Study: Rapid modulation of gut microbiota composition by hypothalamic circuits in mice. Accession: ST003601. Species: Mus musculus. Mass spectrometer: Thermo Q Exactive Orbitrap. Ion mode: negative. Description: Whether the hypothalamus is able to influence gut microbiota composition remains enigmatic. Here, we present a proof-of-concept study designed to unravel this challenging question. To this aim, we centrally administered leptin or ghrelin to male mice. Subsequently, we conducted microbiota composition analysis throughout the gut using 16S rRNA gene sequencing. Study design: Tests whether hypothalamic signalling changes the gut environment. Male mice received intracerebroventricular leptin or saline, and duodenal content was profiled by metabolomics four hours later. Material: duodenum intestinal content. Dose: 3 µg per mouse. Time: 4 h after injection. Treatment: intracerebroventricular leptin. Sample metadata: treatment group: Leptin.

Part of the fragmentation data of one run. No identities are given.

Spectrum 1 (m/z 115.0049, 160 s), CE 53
- 52.045 10
- 68.996 17
- 71.014 100
- 115.005 22

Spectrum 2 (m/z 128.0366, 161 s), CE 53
- 56.022 3
- 91.988 6
- 91.993 5
- 128.037 100

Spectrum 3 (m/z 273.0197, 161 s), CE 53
- 51.031 4
- 63.082 4
- 68.996 100
- 84.952 23
- 89.025 35
- 96.961 6
- 101.086 5
- 112.987 31
- 133.031 33
- 134.039 55
- 149.062 12
- 178.028 22
- 193.052 22

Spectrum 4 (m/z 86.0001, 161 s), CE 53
- 58.609 4
- 60.078 5
- 65.549 4
- 66.675 4
- 81.961 4
- 86.000 100

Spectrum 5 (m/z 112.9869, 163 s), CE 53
- 68.996 100
- 112.987 5

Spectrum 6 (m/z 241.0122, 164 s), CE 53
- 50.373 76
- 57.156 75
- 62.853 71
- 64.410 89
- 72.220 82
- 96.676 100
- 149.259 83
- 156.925 82

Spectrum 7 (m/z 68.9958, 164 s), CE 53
- 50.515 83
- 65.490 100
- 66.916 83

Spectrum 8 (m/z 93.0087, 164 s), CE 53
- 63.326 20
- 63.330 19
- 64.007 28
- 65.015 100
- 93.011 94

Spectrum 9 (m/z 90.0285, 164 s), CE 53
- 54.357 8
- 56.902 8
- 83.575 10
- 90.029 100

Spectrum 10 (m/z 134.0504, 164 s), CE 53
- 52.573 25
- 52.868 26
- 56.287 23
- 66.292 25
- 91.991 32
- 108.532 32
- 122.724 26
- 131.915 30
- 134.051 100

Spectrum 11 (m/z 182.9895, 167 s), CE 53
- 68.996 100
- 112.987 25

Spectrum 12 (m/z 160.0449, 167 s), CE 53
- 50.972 20
- 91.992 100
- 142.147 29

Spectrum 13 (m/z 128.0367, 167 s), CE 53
- 50.683 13
- 51.213 11
- 52.460 13
- 70.673 13
- 70.799 14
- 71.992 15
- 72.187 13
- 84.944 100
- 86.234 13
- 87.726 15
- 118.345 15

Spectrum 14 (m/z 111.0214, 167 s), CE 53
- 55.205 36
- 56.666 37
- 57.737 36
- 58.291 33
- 84.742 45
- 91.562 41
- 91.993 47
- 111.021 100

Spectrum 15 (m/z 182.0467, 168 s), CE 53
- 68.996 100
- 112.987 30

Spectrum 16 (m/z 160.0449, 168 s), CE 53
- 53.922 41
- 60.027 45
- 83.914 42
- 115.158 44
- 160.042 100

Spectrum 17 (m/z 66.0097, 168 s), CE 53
- 66.010 100

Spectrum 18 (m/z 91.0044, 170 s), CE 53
- 51.934 77
- 54.597 75
- 65.395 100
- 72.742 84
- 86.699 99

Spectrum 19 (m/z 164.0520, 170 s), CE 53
- 91.993 46
- 128.037 100
- 159.931 40

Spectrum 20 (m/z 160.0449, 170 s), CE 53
- 57.035 51
- 64.013 51
- 91.992 100
- 98.970 63

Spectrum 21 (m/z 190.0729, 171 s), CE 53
- 74.025 38
- 77.880 31
- 91.991 52
- 146.047 100

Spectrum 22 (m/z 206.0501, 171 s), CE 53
- 52.188 28
- 61.859 22
- 83.216 27
- 85.434 24
- 88.835 29
- 103.513 25
- 136.732 24
- 138.204 25
- 149.385 29
- 160.044 100
- 162.058 41
- 172.711 28

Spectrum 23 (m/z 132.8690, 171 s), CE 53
- 68.996 100
- 71.014 8
- 91.992 10
- 112.987 12
- 115.005 7
- 132.869 69

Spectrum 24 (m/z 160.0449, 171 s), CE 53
- 91.991 100
- 95.869 49
- 105.938 49
- 151.989 54
- 160.041 91

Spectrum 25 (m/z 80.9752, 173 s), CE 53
- 60.835 100
- 68.952 80

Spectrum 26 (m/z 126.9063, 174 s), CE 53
- 59.014 1
- 74.944 1
- 74.951 1
- 77.916 1
- 82.947 15
- 91.992 3
- 126.907 100

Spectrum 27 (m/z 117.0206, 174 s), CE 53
- 51.696 12
- 52.881 13
- 57.828 14
- 59.014 100
- 66.745 13
- 79.700 16
- 82.701 14
- 91.992 52
- 93.268 17

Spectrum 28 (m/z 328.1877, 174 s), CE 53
- 74.025 100
- 91.992 45
- 98.898 43
- 117.835 41
- 153.105 48
- 171.900 48
- 177.850 49
- 328.188 57

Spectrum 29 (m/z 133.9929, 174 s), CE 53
- 56.929 7
- 70.026 7
- 79.958 28
- 80.966 100
- 91.992 11
- 110.986 8
- 133.993 15

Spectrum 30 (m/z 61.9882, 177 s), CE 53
- 61.988 100

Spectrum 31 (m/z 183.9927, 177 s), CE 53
- 68.996 100
- 69.999 47
- 91.990 6
- 101.866 3
- 110.900 4
- 112.987 10
- 113.990 23

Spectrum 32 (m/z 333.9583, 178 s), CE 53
- 91.993 2
- 126.906 100

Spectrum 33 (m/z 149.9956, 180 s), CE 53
- 57.895 18
- 91.993 41
- 106.006 51
- 149.995 100

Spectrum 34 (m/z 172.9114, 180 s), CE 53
- 91.989 11
- 91.994 10
- 126.907 100
- 140.176 5

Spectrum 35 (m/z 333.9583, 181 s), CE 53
- 91.991 3
- 118.605 1
- 126.906 100
- 218.514 1
- 251.317 1

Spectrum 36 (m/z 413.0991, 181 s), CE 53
- 90.036 6
- 96.004 5
- 100.943 5
- 108.047 9
- 118.031 53
- 119.052 7
- 120.047 18
- 126.908 5
- 132.047 23
- 134.062 16
- 144.047 7
- 147.034 41
- 160.042 26
- 162.057 100
- 188.037 7
- 206.047 23
- 304.067 5

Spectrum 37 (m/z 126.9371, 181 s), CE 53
- 126.907 100

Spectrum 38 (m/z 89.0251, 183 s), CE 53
- 71.014 3
- 87.009 1
- 89.025 100

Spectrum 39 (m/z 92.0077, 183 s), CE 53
- 52.975 94
- 59.201 91
- 68.932 91
- 81.745 100

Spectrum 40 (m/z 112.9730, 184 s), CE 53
- 68.996 100
- 81.954 8
- 81.962 1
- 97.949 2
- 112.973 8

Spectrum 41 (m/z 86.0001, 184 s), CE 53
- 53.264 6
- 53.784 6
- 59.828 7
- 61.819 7
- 68.928 7
- 71.640 6
- 72.007 9
- 86.000 100

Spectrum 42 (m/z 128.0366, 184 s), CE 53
- 59.061 16
- 91.989 40
- 91.994 22
- 128.037 100

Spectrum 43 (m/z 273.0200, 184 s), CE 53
- 66.010 11
- 68.996 100
- 89.025 22
- 91.988 26
- 91.995 23
- 112.987 9

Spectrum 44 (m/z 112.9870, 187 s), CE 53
- 68.996 100
- 81.954 3
- 91.993 2
- 112.987 4

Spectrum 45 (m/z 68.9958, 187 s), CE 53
- 53.066 100

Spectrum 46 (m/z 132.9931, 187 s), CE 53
- 65.592 6
- 68.996 100
- 69.233 6
- 112.987 24
- 113.776 7

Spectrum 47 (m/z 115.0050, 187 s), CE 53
- 50.058 55
- 65.183 55
- 75.270 62
- 79.464 68
- 91.992 100

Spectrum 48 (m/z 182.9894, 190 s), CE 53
- 68.996 100
- 112.987 25

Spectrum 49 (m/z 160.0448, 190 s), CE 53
- 51.240 31
- 91.993 100
- 104.462 47

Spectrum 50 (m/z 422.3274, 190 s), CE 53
- 52.910 26
- 91.988 100
- 91.994 62
- 99.107 32
- 356.406 36
- 364.055 37

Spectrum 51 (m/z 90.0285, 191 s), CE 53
- 50.498 16
- 54.203 13
- 54.542 14
- 76.390 15
- 86.130 14
- 86.611 18
- 90.028 100

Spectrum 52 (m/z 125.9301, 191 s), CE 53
- 69.843 31
- 91.989 30
- 125.931 100

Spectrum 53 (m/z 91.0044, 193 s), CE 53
- 52.395 86
- 74.675 93
- 82.175 100

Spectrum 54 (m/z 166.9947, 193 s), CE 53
- 62.058 14
- 66.011 14
- 68.996 100
- 69.033 14
- 91.993 66
- 97.956 15
- 140.830 15
- 145.017 19

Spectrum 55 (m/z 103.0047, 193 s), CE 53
- 59.014 100
- 59.401 6
- 60.733 6
- 61.988 8
- 72.593 8
- 91.993 30
- 100.307 8

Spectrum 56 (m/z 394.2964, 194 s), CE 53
- 54.081 68
- 91.989 100
- 91.993 98
- 337.210 89

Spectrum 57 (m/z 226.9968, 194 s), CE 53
- 71.014 100
- 104.952 48
- 112.990 83
- 126.906 85

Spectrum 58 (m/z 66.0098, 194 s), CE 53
- 66.010 100

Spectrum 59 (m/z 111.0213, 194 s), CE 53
- 58.998 4
- 59.917 5
- 79.958 100
- 91.990 5
- 95.954 18
- 111.022 17

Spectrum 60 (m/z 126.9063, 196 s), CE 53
- 59.014 1
- 82.947 22
- 126.906 100
